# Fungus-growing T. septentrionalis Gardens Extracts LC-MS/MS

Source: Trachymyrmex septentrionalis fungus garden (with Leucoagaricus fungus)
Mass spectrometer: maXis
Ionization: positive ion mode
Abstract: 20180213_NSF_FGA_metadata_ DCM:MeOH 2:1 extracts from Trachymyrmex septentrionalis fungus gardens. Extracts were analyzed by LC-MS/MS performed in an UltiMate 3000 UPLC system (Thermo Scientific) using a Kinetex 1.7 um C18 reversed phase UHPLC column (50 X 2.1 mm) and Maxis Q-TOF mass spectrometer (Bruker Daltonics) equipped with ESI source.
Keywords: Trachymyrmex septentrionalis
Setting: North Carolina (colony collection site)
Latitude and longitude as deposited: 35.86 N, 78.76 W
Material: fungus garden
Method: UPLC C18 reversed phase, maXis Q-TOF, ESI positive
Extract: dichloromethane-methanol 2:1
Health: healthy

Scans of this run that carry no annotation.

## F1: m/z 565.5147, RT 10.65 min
565.5136,100.0 264.2720,12.6 458.9521,8.3 563.5128,8.3 205.1803,7.5 429.3306,7.5 133.0986,7.0 563.4751,6.7
142.0611,6.6 208.2141,6.4 477.2111,5.9 482.2834,5.9 313.9065,5.8 295.3174,4.5 312.3025,4.5 562.5485,4.5
563.3653,4.5 382.0472,4.2 212.0040,4.1 511.2928,4.0 513.6067,4.0 431.2112,3.2

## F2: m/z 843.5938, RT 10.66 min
664.6284,100.0 843.5851,78.9 615.4897,51.8 665.6325,48.5 173.1533,38.9 840.9122,33.7 625.2468,28.9 618.1744,28.1
822.2419,27.4 841.4637,27.0 246.0732,26.6 301.1424,26.6 682.6379,26.3 504.3574,25.9 137.1388,24.8 276.0780,24.8
119.1561,24.4 667.4644,23.7 757.5221,22.2 841.5109,22.2 597.4931,21.8 763.6909,21.1

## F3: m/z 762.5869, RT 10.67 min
606.4692,100.0 494.3457,80.4 448.3036,73.0 690.6381,69.9 759.7264,68.7 495.3460,67.5 165.1125,64.5 676.6511,63.2
693.6957,61.9 419.2681,61.4 504.4000,60.1 492.3330,57.7 604.4475,55.2 694.5936,55.2 107.0103,54.0 237.1456,50.9
650.4198,50.3 701.0018,47.9 263.1669,45.4 304.9981,45.4 759.5374,45.4 263.2307,41.7

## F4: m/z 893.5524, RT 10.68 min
539.2458,100.0 893.5541,49.0 615.2628,48.4 540.2476,39.7 616.2621,15.5 541.2394,8.3 538.2421,5.0 664.6228,4.5
583.2352,4.0 614.2463,3.7 539.1647,3.6 891.6262,3.3

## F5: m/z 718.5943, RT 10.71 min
718.5930,100.0 462.2081,11.1 117.0964,8.4 181.0872,7.3 715.5555,5.8 297.1588,5.5 401.3138,4.8 633.0703,4.7
293.2150,4.6 126.0944,4.5 347.2170,4.4 463.2106,4.4 465.2276,4.3 301.2873,4.2 575.3598,4.2 669.1302,4.0
716.5077,3.9 243.2055,3.7 451.3379,3.7 465.1665,3.6 599.5519,3.5 650.5509,3.5

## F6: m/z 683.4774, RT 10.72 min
615.4936,100.0 681.5818,46.1 585.4904,45.0 120.9678,43.8 231.1982,38.4 615.4541,36.4 305.0796,35.3 680.5941,34.1
137.0699,32.9 385.3042,32.9 565.5059,32.9 343.1735,31.8 350.2815,31.4 546.2913,31.4 616.4991,30.6 681.2870,29.5
209.1586,28.7 425.2936,27.9 620.8221,27.9 231.1318,27.1 342.9986,27.1 343.2202,26.4

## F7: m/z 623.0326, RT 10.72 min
540.0038,100.0 623.0339,90.8 477.9885,33.4 476.0013,32.0 558.0231,19.8 125.9881,19.2 455.9900,18.1 393.9693,17.2
415.9738,16.1 329.9541,14.5 291.9372,13.8 413.9837,12.3 331.9524,11.9 541.0015,11.7 457.9798,10.9 620.3499,10.7
246.9156,9.4 540.0818,7.9 289.9880,6.7 248.0016,6.6 290.0179,6.4 434.0247,6.3

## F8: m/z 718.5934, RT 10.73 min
718.5982,100.0 461.2061,13.7 715.5220,11.9 293.1998,9.4 195.0005,9.1 439.1953,8.6 142.9648,8.4 496.9958,7.3
137.0621,7.2 589.4750,7.2 437.2437,6.9 295.2294,6.8 559.4305,6.8 562.4458,6.7 415.4008,6.6 506.9912,6.3
715.3193,6.3 313.9314,6.1 501.9990,6.0 575.5344,5.9 621.4869,5.9 619.3942,5.8

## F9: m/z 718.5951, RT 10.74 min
718.6000,100.0 461.2114,19.0 222.1884,15.1 283.2923,13.0 143.1124,12.1 523.4829,11.5 562.4503,10.9 193.1198,10.5
381.2626,10.0 124.9365,9.7 369.2135,9.7 553.4431,9.7 661.5704,9.4 692.2249,9.3 242.8810,9.1 576.4363,8.8
715.7021,8.8 716.5835,8.8 439.2252,8.6 716.5403,8.4 647.0874,8.0 463.3508,7.9

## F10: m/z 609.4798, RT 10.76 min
353.2439,100.0 301.2105,48.7 354.2487,27.5 341.3800,18.3 606.5441,13.2 540.4338,13.0 591.2550,13.0 302.2186,12.7
113.0824,11.5 327.3481,11.2 565.5417,11.2 594.4036,11.2 210.0741,10.5 164.9216,10.3 606.4304,9.7 455.9785,9.6
334.2586,9.4 545.3306,9.4 133.0878,9.1 117.9590,9.0 525.4777,7.3 571.0252,7.3

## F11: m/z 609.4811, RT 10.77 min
353.2463,100.0 301.2139,70.3 354.2506,39.8 164.9217,19.4 355.1779,14.9 174.9327,14.6 412.9074,14.2 354.2235,13.0
606.4225,12.5 607.2655,12.5 183.0689,12.3 105.0360,11.5 464.3001,10.7 239.0863,10.2 307.0092,9.9 607.4191,9.3
183.1218,7.8 541.3245,7.5 325.0971,6.7 515.2561,6.7 609.4805,6.6 325.0216,6.2

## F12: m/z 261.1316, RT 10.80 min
261.1321,100.0 186.0493,15.9 162.1152,13.4 151.0561,11.2 229.9340,7.5 215.0548,5.7 192.2126,5.6 188.1129,3.0

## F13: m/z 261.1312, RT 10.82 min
261.1324,100.0 199.1250,12.1 162.1262,10.1 150.1099,7.9 222.2222,6.8 257.8844,6.5 259.0963,6.2 210.8842,5.2
221.0477,3.6

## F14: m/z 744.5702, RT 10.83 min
676.5817,100.0 677.5831,40.5 678.5844,17.7 195.0063,8.3 698.5695,6.2 742.5258,4.4 222.9789,4.2 742.5864,3.7
677.0733,3.4 677.5203,3.4 461.2066,3.4

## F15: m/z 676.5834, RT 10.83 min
676.5771,100.0 287.2794,10.9 652.4474,8.4 266.1991,8.0 420.3161,7.7 265.1905,6.5 137.0950,6.4 225.0892,6.1
298.2793,6.1 395.2289,5.9 660.6440,5.8 395.3415,5.7 461.3332,5.6 577.5076,5.2 115.0864,5.0 164.9218,5.0
633.6061,5.0 674.6205,5.0 662.5986,4.9 611.4199,4.8 570.4853,4.7 616.5755,4.7

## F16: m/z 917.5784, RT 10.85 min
639.2902,100.0 579.2587,65.4 917.5801,56.6 607.2564,32.0 552.2726,30.4 885.5697,30.4 580.2558,27.8 521.2477,24.0
565.2523,22.1 640.2835,21.0 608.2598,19.3 503.2622,18.5 311.1191,17.6 885.5298,17.0 886.5588,16.4 170.0979,15.1
222.1305,14.7 799.5475,14.1 901.5648,14.1 263.1577,13.5 294.1087,13.3 549.2314,13.1

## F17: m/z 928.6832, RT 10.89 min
928.6877,100.0 683.2812,40.4 362.1548,23.9 907.5485,19.1 925.5480,16.5 523.2359,15.0 926.5318,14.7 844.0573,14.1
926.5894,14.1 221.0823,13.7 519.2282,13.7 868.5523,12.3 684.2499,11.8 686.2847,11.1 645.4330,11.0 675.4051,11.0
136.0498,10.8 129.9877,10.7 650.2334,10.7 597.3102,10.5 684.2976,10.3 888.9514,9.7

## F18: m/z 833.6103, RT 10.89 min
833.6007,100.0 831.6011,53.4 267.0937,23.5 221.0768,17.5 203.0789,16.5 719.4833,14.7 194.0669,13.0 436.2000,13.0
831.5354,12.3 633.3896,11.9 175.0834,11.5 344.0132,11.3 285.0694,11.2 157.1268,11.0 665.5816,10.9 587.0009,10.6
415.0425,10.5 285.1110,10.2 355.0361,10.2 194.0861,10.1 609.3572,9.8 692.4662,9.8

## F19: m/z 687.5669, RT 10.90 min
687.5699,100.0 137.0698,24.6 139.0717,16.5 322.9934,11.9 564.5173,11.2 392.2896,10.7 685.4512,10.6 213.0378,10.4
605.9170,10.4 508.9121,10.1 574.4861,9.9 391.2854,9.7 685.4217,9.6 416.9888,9.3 417.0287,8.6 227.0192,8.3
621.4354,8.1 685.5195,8.1 657.9202,7.6 577.4236,7.5 339.2762,7.2 684.4412,7.2

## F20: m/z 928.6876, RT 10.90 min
928.6832,100.0 683.2853,55.3 926.6653,33.7 801.5264,29.1 926.5562,19.4 164.0132,15.4 647.2393,14.0 867.4844,13.0
747.5872,12.9 872.6656,12.7 649.2114,12.4 925.5127,12.4 548.2448,12.0 684.2845,11.7 707.1314,11.5 362.1728,11.4
363.1700,11.4 501.2159,11.2 245.1437,10.9 598.2435,10.5 260.1197,10.4 517.2682,10.4

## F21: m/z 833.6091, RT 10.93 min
833.6035,100.0 267.0905,56.1 831.5959,26.4 830.7224,15.4 241.0991,13.5 773.5721,12.9 432.2056,12.1 577.4152,12.1
775.4985,12.1 657.3146,12.0 580.1647,11.4 268.0835,11.2 285.0973,10.9 771.5822,10.9 569.4456,10.6 269.0844,10.2
198.9738,9.9 767.5476,9.7 356.0769,9.3 363.3253,9.1 233.2260,8.7 573.4796,8.7

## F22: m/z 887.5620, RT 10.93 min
887.5669,100.0 593.2684,45.3 533.2620,21.0 298.0049,15.0 371.1884,14.3 533.0320,12.9 129.9914,12.8 576.1954,12.4
885.5449,11.8 516.4458,11.2 684.9923,11.2 534.1783,10.3 737.4299,9.9 134.0274,9.7 827.6333,9.7 515.2489,9.6
415.0226,9.3 289.0256,9.1 575.2569,9.1 721.6370,9.1 720.0070,8.8 797.4991,8.4

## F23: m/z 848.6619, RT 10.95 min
848.6520,100.0 845.6449,28.5 845.5791,20.9 303.2090,17.7 534.4223,17.2 566.2365,16.3 809.1963,12.9 613.4434,12.5
414.9351,12.2 710.9990,11.9 355.3203,11.7 768.4106,11.6 720.5970,11.1 387.4172,11.0 780.5076,11.0 615.5034,10.4
379.2454,10.3 695.8819,10.3 158.9638,10.1 323.1773,9.8 846.6084,9.7 424.3143,9.5

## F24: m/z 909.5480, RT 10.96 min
909.5381,100.0 355.0647,33.9 227.1400,15.2 539.2125,14.6 548.4016,12.0 705.5614,11.7 241.0977,11.3 842.6216,11.3
838.6673,10.8 285.0121,10.4 423.3079,10.1 257.1488,9.9 539.2644,9.7 239.0937,9.4 347.2139,9.4 358.0816,9.4
622.9510,9.3 555.2480,9.1 535.2123,9.0 587.2227,9.0 688.0250,9.0 142.9456,8.9

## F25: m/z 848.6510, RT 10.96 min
848.6597,100.0 504.2489,33.7 846.6259,19.7 565.2512,19.0 845.6022,18.3 846.6005,16.7 370.9657,16.2 788.5787,14.4
567.2468,14.2 305.2138,13.7 217.0893,13.5 568.3115,13.5 161.1015,13.4 727.9973,13.2 687.1114,13.0 481.2675,12.3
524.2657,12.3 782.8405,12.1 287.1798,11.2 534.9847,11.2 418.0390,11.1 777.5993,11.1

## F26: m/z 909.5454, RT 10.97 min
909.5498,100.0 539.2300,37.1 587.2147,28.3 100.1237,15.7 167.0568,15.3 194.9956,14.9 612.4321,14.5 429.0852,13.1
905.7599,13.1 866.5074,12.8 839.4831,12.5 540.2572,12.2 867.5538,12.0 357.0712,11.8 317.2056,11.6 589.2205,11.5
840.5004,11.5 216.9323,11.0 418.0377,10.8 281.1519,10.7 194.0855,10.6 583.2267,10.4

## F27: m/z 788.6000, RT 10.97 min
720.6030,100.0 721.6135,34.7 785.4703,24.8 786.0133,23.3 177.1168,21.5 177.0217,21.1 158.0072,18.3 175.1952,15.1
763.9961,15.1 785.5410,15.1 529.3271,14.9 739.4100,14.9 720.5430,13.9 418.2638,13.8 733.6050,13.8 786.5395,13.8
511.3652,13.4 369.1900,13.2 773.4614,13.2 699.3616,12.8 251.1237,12.5 233.0527,12.3

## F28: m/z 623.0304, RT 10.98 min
540.0081,100.0 623.0260,94.9 393.9706,40.2 477.9904,39.4 475.9959,35.1 541.0079,22.3 347.2177,18.7 558.0133,17.8
457.9822,17.7 455.9919,16.2 413.9752,14.0 476.9854,13.8 165.0272,12.8 415.9669,11.9 351.9654,11.7 405.0268,11.1
291.9748,10.8 495.9923,10.8 120.9999,10.7 391.9833,10.7 621.4155,10.5 539.9287,10.2

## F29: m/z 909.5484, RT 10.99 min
909.5538,100.0 539.2326,14.0 587.2370,13.3 540.2733,10.4 633.2438,9.7 688.0045,8.8 906.7014,7.9 617.5463,7.7
283.0583,7.3 193.1051,7.3 431.0853,7.3 879.5280,7.3 132.0614,7.1 905.8777,7.1 532.2394,6.9 865.5563,6.9
299.0617,6.8 873.6292,6.6 540.2437,6.5 886.5604,6.5 355.0556,6.4 519.3936,6.4

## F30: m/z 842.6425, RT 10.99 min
565.2433,100.0 842.6422,98.3 840.6320,61.4 566.2400,43.6 503.2437,26.5 822.5593,16.7 477.2827,14.8 504.2414,14.7
511.4026,12.5 727.4352,11.1 358.2293,10.4 251.0883,10.1 730.5372,9.7 840.4796,9.7 515.4805,9.6 521.2581,9.2
664.6221,9.2 810.6612,9.2 125.1283,9.1 731.5065,8.8 641.0227,8.4 786.5967,8.2

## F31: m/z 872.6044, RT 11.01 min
872.6172,100.0 178.1074,19.7 593.2529,19.0 612.4546,15.6 595.2661,15.2 594.2786,14.8 660.4849,14.0 243.2106,12.9
594.3421,12.9 868.6949,12.6 868.9715,11.8 806.5890,11.5 594.1624,10.2 747.7007,10.0 595.2397,9.7 724.9729,9.5
825.9954,9.4 538.3683,9.2 807.5624,8.7 316.2014,8.4 166.1153,8.1 806.3561,8.1

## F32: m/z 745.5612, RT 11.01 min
745.5602,100.0 633.4355,39.9 239.0704,5.4 743.5537,4.9 522.3091,4.7 743.5323,4.7 483.3540,4.2 318.2091,4.0
741.6314,4.0 218.1218,3.9 275.2647,3.9 195.0179,3.8 197.0095,3.8 521.3006,3.5 741.9883,3.4 676.5423,3.3
298.2691,3.3 634.4550,3.3 551.5468,3.2 575.4407,3.2 743.4692,3.2 174.0596,3.1

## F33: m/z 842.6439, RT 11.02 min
842.6511,100.0 565.2485,48.5 503.2431,22.1 730.5216,19.3 840.6161,19.1 566.2466,13.1 504.2558,13.0 840.5095,11.2
618.4033,10.0 505.2784,9.7 646.4265,9.0 840.9238,8.6 786.6392,7.6 244.9519,7.4 317.1455,7.3 438.3324,7.3
303.1906,7.2 379.2788,6.9 575.1891,6.7 424.1316,6.5 728.5221,6.5 492.2173,6.4

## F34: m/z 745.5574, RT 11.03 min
745.5613,100.0 633.4385,22.6 634.4395,17.8 195.0030,10.2 521.3127,6.7 635.4460,5.1 120.9674,3.9 629.8912,3.6
467.2072,3.6 120.0858,3.4 464.2077,3.3 268.9696,3.1 550.4778,3.1 679.5770,3.1 656.9625,3.1 742.5240,3.1
191.1879,2.9 209.0924,2.9 407.3036,2.8 589.4509,2.8 590.4615,2.8 635.9273,2.7

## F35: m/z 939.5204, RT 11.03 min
813.5341,100.0 814.5273,57.6 535.2308,56.2 939.5133,54.0 536.2342,44.5 661.2321,36.5 662.2353,27.0 617.2423,25.3
513.2269,23.9 835.5104,23.7 815.5414,20.8 618.2346,18.7 491.2385,18.2 573.2195,18.0 585.2131,17.7 529.2170,16.3
836.5093,13.8 507.2458,11.6 572.3989,9.9 514.2252,9.7 535.3392,9.7 886.5365,9.6

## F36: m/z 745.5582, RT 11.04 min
745.5588,100.0 521.3134,14.3 634.4445,12.8 633.4303,12.2 633.4578,9.7 195.0040,7.4 635.4317,4.2 663.6088,3.9
522.3282,3.8 743.5367,3.8 287.2000,3.8 615.4958,3.5 539.7694,3.0 551.5478,2.9 550.4348,2.9 548.1138,2.9
137.0709,2.8 679.4885,2.8 676.5850,2.8 516.9724,2.6 601.4947,2.6 462.3365,2.5

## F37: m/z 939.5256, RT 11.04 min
813.5253,100.0 535.2332,57.0 939.5240,55.5 529.2197,50.6 661.2219,46.9 513.2267,39.8 814.5327,38.0 557.2184,31.8
585.1944,28.1 536.2285,26.2 618.2371,23.7 617.2368,21.9 835.5101,21.5 815.5430,20.8 631.2546,18.2 813.4492,17.9
602.2151,17.6 836.5121,14.8 168.9793,14.7 530.2210,14.7 514.2260,14.6 573.2150,14.4

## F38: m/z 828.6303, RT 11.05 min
828.6274,100.0 391.2874,47.0 392.2832,16.0 364.1420,10.4 192.0739,10.2 207.1328,10.0 825.6393,10.0 717.5374,8.2
629.5002,8.0 575.4356,7.9 718.9536,7.7 280.1787,7.5 578.3903,7.5 340.9664,7.1 237.1629,6.8 263.2520,6.6
278.1356,6.6 452.3475,6.4 825.3668,6.3 259.2079,6.2 586.3568,6.1 197.9897,5.9

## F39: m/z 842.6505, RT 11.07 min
842.6465,100.0 840.6221,15.6 730.5183,14.8 565.2462,10.0 840.5661,9.1 727.4083,4.8 840.8349,4.6 241.9943,4.6
708.6098,4.4 504.2426,4.2 506.2596,4.2 685.3828,4.1 133.0685,4.0 781.6434,4.0 731.5130,3.9 301.9779,3.7
779.5692,3.7 455.1172,3.6 503.2327,3.5 224.9722,3.4 297.2812,3.4 491.2087,3.4

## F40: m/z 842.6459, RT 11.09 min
842.6467,100.0 730.5356,10.6 840.6318,8.1 566.2412,5.5 708.6317,5.2 840.7297,5.2 315.1931,4.8 812.7734,4.7
196.0750,4.6 677.5757,4.6 505.2511,4.5 734.4960,4.4 616.4437,4.3 567.2401,4.3 495.2582,4.1 121.0856,4.1
619.3934,3.8 461.2298,3.7 707.5599,3.7 732.5375,3.7 731.5129,3.6 506.2274,3.6

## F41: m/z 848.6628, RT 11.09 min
846.6483,100.0 844.6548,27.1 149.1333,23.3 620.4097,23.1 780.5102,19.0 691.4203,18.5 847.1295,18.5 436.3346,17.5
710.6042,16.9 410.2144,16.0 845.6463,15.8 189.1666,15.4 355.1148,15.4 676.4860,15.2 685.5621,15.2 686.9977,15.0
715.5546,15.0 806.9714,15.0 694.9720,14.2 760.5994,13.5 613.4523,13.3 780.6819,13.1

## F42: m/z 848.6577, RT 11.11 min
846.6447,100.0 845.6434,50.0 844.6478,44.7 553.0295,29.9 831.6808,28.4 287.1956,27.5 447.1353,27.2 512.1670,24.8
782.4355,24.3 801.4164,21.3 445.2794,21.0 198.9805,20.7 676.9591,20.7 674.4622,17.7 779.4716,17.7 619.4383,17.4
787.5936,17.4 569.3904,16.9 606.4598,16.9 279.0923,16.0 727.0787,15.4 845.3293,15.1

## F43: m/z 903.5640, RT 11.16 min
605.2400,100.0 607.2480,68.7 623.2527,33.1 624.2545,31.3 606.2300,29.6 589.2462,18.5 545.2195,18.3 901.6884,17.2
608.2725,16.4 625.2780,16.4 573.2186,16.2 903.5508,14.4 592.2858,13.8 605.4001,13.5 196.9931,13.1 418.7615,12.7
574.2035,11.7 763.6749,11.3 261.1714,11.1 548.2624,11.1 900.6938,11.1 575.2415,10.8

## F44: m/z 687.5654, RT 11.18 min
687.5679,100.0 137.0684,40.5 617.5030,33.7 391.2940,19.6 124.1141,17.5 115.9650,15.8 573.4990,15.5 685.4243,15.5
685.5085,12.4 567.1183,12.1 685.5409,11.4 620.5453,11.2 373.2729,11.1 619.5298,11.1 685.9814,11.1 433.1859,10.9
618.5352,10.7 574.4951,10.5 533.2693,9.7 657.5096,9.5 617.4136,9.2 647.3458,9.0

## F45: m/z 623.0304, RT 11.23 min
623.0353,100.0 540.0031,96.6 558.0126,60.9 477.9975,38.7 475.9952,38.2 393.9712,29.3 331.9578,27.6 455.9944,24.4
289.9456,22.5 415.9670,15.6 245.9432,13.3 269.9388,12.3 267.9392,12.2 204.9790,12.0 333.9558,10.9 621.4412,10.9
111.1194,10.5 559.0306,10.0 248.9886,9.8 457.9819,9.5 541.0068,9.5 119.9620,9.2

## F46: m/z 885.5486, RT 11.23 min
885.5566,100.0 575.2696,15.3 825.5320,13.5 825.5687,11.0 611.2939,9.9 319.1725,9.7 609.2713,9.2 515.2451,8.8
121.1105,7.9 805.6666,7.9 779.4976,7.7 747.5516,7.5 818.6744,7.0 647.4370,7.0 768.4745,7.0 537.3804,6.9
858.5919,6.9 502.3393,6.6 821.5557,6.6 548.1817,6.4 747.5978,6.4 593.5065,6.3

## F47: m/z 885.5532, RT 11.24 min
885.5511,100.0 611.2502,12.7 817.8972,11.8 501.3214,11.6 593.2611,11.4 340.7256,10.4 577.2941,9.2 413.2656,8.7
619.3632,8.3 190.9827,8.2 883.0523,8.2 468.3392,8.1 704.9455,8.1 594.3216,7.9 646.9786,7.5 547.2700,7.4
749.6628,7.4 474.0167,7.3 576.2820,7.2 548.2600,7.0 229.1980,6.8 609.2738,6.8

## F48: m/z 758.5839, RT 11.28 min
690.6004,100.0 691.6021,64.2 195.0062,36.3 756.5112,22.1 132.9859,16.3 270.9802,15.1 692.5925,15.1 325.2019,12.9
675.5119,12.9 477.0046,12.0 604.2518,11.8 278.9755,11.5 362.2404,11.4 207.1400,11.2 756.0672,10.6 756.5890,10.6
209.0766,10.3 415.3238,10.1 592.4492,10.1 215.1788,9.8 621.2473,9.4 115.9545,8.9

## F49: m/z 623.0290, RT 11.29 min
623.0297,100.0 540.0032,76.4 558.0101,34.7 475.9930,31.4 477.9904,26.1 393.9713,22.2 541.0106,17.6 415.9621,15.4
602.0266,15.4 248.9805,15.1 455.9974,14.0 413.9794,13.9 331.9538,13.2 311.9370,10.1 457.9861,9.2 534.2757,8.5
526.3922,8.3 115.0899,8.2 190.9738,8.2 291.9353,8.1 270.9779,8.0 535.2039,8.0

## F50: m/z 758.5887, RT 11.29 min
690.5995,100.0 691.6041,31.8 195.0042,17.6 692.6028,9.8 756.6075,7.9 712.5788,5.7 564.5169,5.5 613.5561,5.5
153.1187,5.4 107.0894,5.1 207.1378,5.1 575.5040,4.9 111.0428,4.6 756.9963,4.3 692.7087,4.3 97.1023,4.1
719.4025,4.0 548.0458,3.9 682.3225,3.9 409.2629,3.9 563.5164,3.8 198.1363,3.8

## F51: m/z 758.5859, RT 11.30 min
690.5989,100.0 691.5994,42.4 195.0054,14.3 184.0723,6.6 712.5864,5.8 701.5646,5.7 279.1992,5.7 691.5405,5.6
149.0573,5.4 589.4432,4.8 133.1014,4.5 690.5269,4.4 207.1375,4.2 756.6081,4.2 439.2166,4.2 563.4884,4.2
692.5795,4.2 692.6271,4.2 321.2387,4.0 695.4791,3.9 184.9923,3.8 181.0906,3.7

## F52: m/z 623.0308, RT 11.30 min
540.0072,100.0 623.0372,76.1 477.9911,46.9 558.0161,26.9 415.9698,25.3 413.9782,21.7 393.9747,20.9 455.9962,15.8
475.9869,15.4 331.9523,15.2 268.9210,15.0 245.9358,14.9 621.3931,13.7 329.9634,11.5 309.9517,11.3 230.0394,11.0
290.9402,10.0 267.9349,9.2 229.9239,9.1 395.9704,9.1 602.0288,9.1 353.2986,9.0

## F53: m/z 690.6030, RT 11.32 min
690.5967,100.0 137.0730,57.1 687.5582,49.2 688.5654,49.1 673.6083,19.7 470.9706,19.0 552.2463,17.0 115.0868,16.3
513.2408,15.5 580.3750,13.6 391.0023,13.3 134.1033,12.8 665.4138,12.8 688.9894,11.4 162.1463,11.1 449.3214,10.9
315.1904,10.6 379.3138,10.6 539.9917,10.6 395.2947,10.4 574.4907,10.4 630.0426,10.4

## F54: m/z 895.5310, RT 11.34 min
541.2267,100.0 617.2371,43.4 542.2113,31.5 895.5319,13.6 357.2973,11.7 158.9576,10.6 543.2728,10.2 438.3652,9.6
120.9720,9.4 893.7137,9.1 121.1021,9.0 423.0964,8.6 519.9752,8.3 539.2510,8.2 691.6381,8.2 843.4999,8.1
298.9810,8.0 545.0879,8.0 611.9197,7.6 631.3947,7.6 217.0952,7.4 307.1869,7.3

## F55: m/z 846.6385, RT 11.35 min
846.6370,100.0 709.5463,17.1 734.5138,17.1 198.9857,16.5 842.6854,14.8 605.4596,13.6 147.1199,13.1 779.4854,13.1
843.6420,12.1 390.1986,11.4 721.0044,10.4 241.0428,10.3 226.9556,9.8 631.5002,9.7 712.3070,9.7 624.3980,9.3
249.1545,8.7 501.3957,8.6 845.1082,8.6 309.1776,8.5 507.2882,8.4 689.5000,8.4

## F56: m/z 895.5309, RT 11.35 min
541.2222,100.0 617.2371,32.7 542.2251,23.6 895.5428,16.7 543.2291,10.7 618.2424,10.6 542.1710,8.0 219.0232,7.8
572.2371,7.3 149.9155,6.6 540.2319,6.5 782.0481,6.4 311.2135,6.2 817.6230,6.0 480.3042,5.8 759.6324,5.7
123.1179,5.3 505.0339,5.3 667.4178,5.2 601.4310,5.0 893.6188,4.9 891.6976,4.8

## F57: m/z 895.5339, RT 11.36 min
541.2212,100.0 542.2222,30.0 895.5282,28.2 618.2347,25.0 617.2336,23.7 824.5535,7.9 177.1235,7.8 541.1700,7.6
892.7141,7.6 455.2867,6.5 540.2326,6.5 643.5432,6.5 250.1783,6.4 509.1820,6.4 541.0294,6.4 892.6211,6.2
545.2377,5.8 585.2195,5.7 685.5150,5.6 544.2244,5.4 572.2446,4.9 617.1503,4.8

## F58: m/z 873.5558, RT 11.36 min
595.2532,100.0 873.5618,75.1 535.2341,56.9 596.2799,36.6 594.2486,30.1 536.2382,28.5 596.2523,20.8 534.2661,18.2
592.2493,14.3 870.5014,14.2 537.2576,13.5 536.1654,13.1 805.6027,13.1 592.4418,12.5 575.5175,11.9 149.1407,11.1
261.1433,10.7 343.2246,10.7 535.4894,10.5 593.5477,10.1 350.2028,9.9 355.0825,9.9

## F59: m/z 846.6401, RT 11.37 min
846.6452,100.0 779.4794,13.9 822.2497,9.9 844.0530,9.0 780.4999,8.9 436.3206,8.1 573.5099,8.1 516.0092,7.9
158.9577,7.8 317.0930,7.8 98.0950,7.4 545.0751,7.4 845.0431,7.2 843.5809,6.8 503.2512,6.7 716.5876,6.5
735.5679,6.5 565.2809,6.4 844.0026,6.2 566.2286,5.8 298.3530,5.7 315.2455,5.7

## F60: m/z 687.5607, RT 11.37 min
687.5669,100.0 617.5128,58.1 137.0687,54.1 618.5027,32.6 684.6439,32.1 391.2941,20.1 685.4536,19.8 619.5137,18.5
662.1075,17.7 190.0423,16.3 573.4581,16.3 337.2633,15.2 127.1116,15.0 573.5216,13.8 685.3133,13.6 629.5502,12.7
572.3267,12.2 685.5488,12.0 193.0846,11.9 184.9714,11.5 670.5436,11.5 586.4939,11.4
